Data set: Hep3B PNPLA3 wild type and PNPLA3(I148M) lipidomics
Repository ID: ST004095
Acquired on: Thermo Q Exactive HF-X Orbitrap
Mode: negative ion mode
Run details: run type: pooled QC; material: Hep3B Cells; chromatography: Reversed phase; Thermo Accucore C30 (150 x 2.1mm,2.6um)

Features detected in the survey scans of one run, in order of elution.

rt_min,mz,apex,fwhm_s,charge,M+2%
15.47,678.6044,2.4e5,7,1,9
15.47,868.6044,9.4e4,9,1,-
15.47,848.6241,9.2e4,17,1,-
15.47,908.6421,5.4e4,9,1,-
15.49,223.0281,3.6e5,8,-,-
15.49,239.0595,3.0e5,6,-,-
15.49,313.0786,1.6e5,6,-,-
15.49,1182.7740,8.7e4,6,1,34
15.49,1412.3366,8.0e4,7,1,-
15.49,224.0274,5.6e4,6,-,-
15.49,240.0588,5.2e4,5,-,-
15.49,314.1122,4.4e4,68,-,-
15.49,1385.3156,4.0e4,4,-,-
15.50,622.5782,2.9e5,7,1,-
15.50,690.5661,1.9e5,7,1,-
15.50,730.5765,9.2e4,7,1,-
15.50,1386.3191,5.6e4,6,1,91
15.50,1401.8826,4.8e4,6,1,-
15.50,241.0562,4.3e4,5,-,-
15.52,655.5636,2.1e5,8,1,-
15.54,628.5446,2.2e5,6,1,33
15.54,592.5675,1.1e5,6,1,-
15.55,860.5897,5.7e4,27,1,-
15.55,752.5515,5.7e4,5,-,-
15.55,1425.8851,4.9e4,6,1,-
15.57,271.0160,2.5e5,27,-,-
15.58,777.5488,6.4e4,63,-,-
15.58,867.6326,6.3e4,8,-,-
15.58,218.8776,4.3e4,20,-,-
15.60,1192.7940,1.5e5,6,1,-
15.61,1016.7261,3.5e5,6,1,22
15.61,1052.6928,2.8e5,6,1,-
15.61,1154.7789,1.3e5,5,1,-
15.61,738.5846,4.7e4,7,-,-
15.61,202.9392,4.3e4,25,-,-
15.61,588.8979,4.0e4,10,-,-
15.63,769.6232,2.8e5,7,1,-
15.63,892.6444,2.6e5,21,-,-
15.63,866.6291,1.0e5,16,-,-
15.63,858.5818,7.8e4,4,-,-
15.63,703.5899,6.4e4,15,-,-
15.63,868.6457,4.4e4,22,-,-
15.64,214.4933,1.4e5,10,-,-
15.64,810.6020,1.0e5,7,-,-
15.64,776.6415,9.1e4,6,-,-
15.64,267.0101,6.0e4,6,-,-
15.64,690.9542,4.9e4,5,-,-
15.64,758.2071,4.3e4,5,-,-
15.64,814.5603,4.2e4,7,-,-
15.66,720.5768,1.9e5,5,1,-
15.66,871.6640,9.4e4,7,-,-
15.66,890.6941,7.0e4,7,-,-
15.67,808.6671,3.0e5,7,1,-
15.67,764.6034,2.7e5,10,1,-
15.67,652.5892,2.0e5,6,1,-
15.67,696.6152,1.4e5,9,-,-
15.67,990.6467,1.2e5,5,-,-
15.67,697.6179,1.1e5,6,-,-
15.69,747.6161,2.5e5,31,-,-
15.69,761.6398,1.9e5,11,1,-
15.69,592.5674,1.8e5,5,-,-
15.69,694.6552,1.3e5,8,-,-
15.69,816.6127,1.2e5,25,-,-
15.69,893.6476,1.2e5,18,-,-
15.69,657.4746,7.8e4,53,-,-
15.69,754.5773,6.7e4,8,-,-
15.69,1040.6457,6.4e4,12,-,-
15.69,224.8800,6.1e4,43,-,-
15.69,239.0923,5.9e4,28,-,-
15.69,1668.3511,5.8e4,4,-,-
15.69,230.9313,5.6e4,28,-,-
15.69,329.2334,5.6e4,19,-,-
15.69,595.3255,5.4e4,13,-,-
15.69,214.4244,4.8e4,16,-,-
15.70,777.6349,2.8e5,28,1,-
15.70,677.5451,1.7e5,69,1,-
15.70,796.5870,1.4e5,8,-,-
15.70,1197.6115,7.7e4,11,-,-
15.70,829.5915,7.0e4,8,-,-
15.70,582.5307,7.0e4,13,-,-
15.70,297.1622,5.5e4,24,-,-
15.70,749.6016,5.4e4,6,-,-
15.70,440.4187,5.0e4,7,-,-
15.70,214.6751,4.5e4,13,-,-
15.71,1095.8539,2.6e5,11,1,36
15.71,792.6136,2.0e5,21,-,-
15.71,1129.6250,1.6e5,17,-,-
15.71,481.3322,1.3e5,21,-,-
15.71,971.6567,1.3e5,13,1,39
15.71,941.6383,1.2e5,16,-,-
15.71,811.5818,1.2e5,26,-,-
15.71,649.5138,1.0e5,53,1,-
15.71,909.6898,9.6e4,11,1,-
15.71,857.1968,9.2e4,11,-,-
15.71,1007.8998,7.9e4,20,-,-
15.71,530.3099,4.1e4,5,-,-
15.73,987.6338,3.5e5,12,1,-
15.73,1670.3521,2.8e5,9,1,67
15.73,693.6520,2.5e5,10,-,-
15.73,1061.6372,2.5e5,16,1,24
